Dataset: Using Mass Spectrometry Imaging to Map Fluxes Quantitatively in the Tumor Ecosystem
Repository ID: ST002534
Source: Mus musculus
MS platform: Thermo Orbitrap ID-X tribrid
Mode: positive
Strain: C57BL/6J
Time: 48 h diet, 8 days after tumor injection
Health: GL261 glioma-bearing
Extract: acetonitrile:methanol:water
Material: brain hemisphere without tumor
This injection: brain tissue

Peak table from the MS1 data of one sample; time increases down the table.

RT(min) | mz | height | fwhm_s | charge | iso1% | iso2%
15.57 | 195.123 | 4.6e3 | 24 | - | - | -
15.57 | 143.040 | 3.4e3 | 12 | - | - | -
15.57 | 129.102 | 2.5e3 | 81 | - | - | -
15.60 | 173.476 | 7.5e3 | 10 | - | - | -
15.60 | 127.087 | 3.3e3 | 14 | - | - | -
15.60 | 105.070 | 3.1e3 | 16 | - | - | -
15.63 | 574.827 | 1.6e4 | 121 | - | - | -
15.63 | 352.929 | 1.5e4 | 28 | - | - | -
15.63 | 95.060 | 5.8e3 | 8 | - | - | -
15.63 | 80.049 | 5.8e3 | 20 | - | - | -
15.63 | 72.081 | 5.7e3 | 18 | - | - | -
15.63 | 163.133 | 5.3e3 | 16 | - | - | -
15.63 | 116.002 | 4.4e3 | 22 | - | - | -
15.63 | 220.932 | 4.2e3 | 20 | - | - | -
15.63 | 199.180 | 4.1e3 | 28 | - | - | -
15.63 | 132.066 | 3.5e3 | 14 | - | - | -
15.63 | 471.884 | 2.2e3 | 28 | - | - | -
15.67 | 121.966 | 5.1e4 | 16 | - | - | -
15.67 | 171.113 | 3.8e4 | 35 | - | - | -
15.67 | 111.055 | 5.5e3 | 53 | - | - | -
15.67 | 89.060 | 5.4e3 | 10 | - | - | -
15.67 | 170.117 | 4.9e3 | 16 | - | - | -
15.67 | 277.972 | 4.2e3 | 31 | - | - | -
15.67 | 456.909 | 2.8e3 | 63 | - | - | -
15.67 | 392.915 | 2.2e3 | 91 | - | - | -
15.67 | 103.131 | 2.2e3 | 39 | - | - | -
15.70 | 177.975 | 1.1e4 | 71 | - | - | -
15.70 | 103.956 | 8.2e3 | 22 | - | - | -
15.70 | 130.966 | 6.2e3 | 16 | - | - | -
15.70 | 159.113 | 3.9e3 | 10 | - | - | -
15.70 | 171.149 | 3.4e3 | 8 | - | - | -
15.70 | 227.175 | 3.4e3 | 28 | - | - | -
15.70 | 147.984 | 3.1e3 | 18 | - | - | -
15.73 | 550.881 | 2.9e4 | 123 | - | - | -
15.73 | 100.076 | 7.9e3 | 8 | - | - | -
15.73 | 139.123 | 7.5e3 | 16 | - | - | -
15.73 | 113.071 | 6.0e3 | 39 | - | - | -
15.73 | 100.112 | 3.8e3 | 41 | - | - | -
15.73 | 118.065 | 3.5e3 | 37 | - | - | -
15.83 | 145.986 | 5.9e3 | 45 | - | - | -
15.83 | 110.060 | 4.3e3 | 10 | - | - | -
15.83 | 132.965 | 3.9e3 | 18 | - | - | -
15.86 | 100.024 | 2.3e3 | 14 | - | - | -
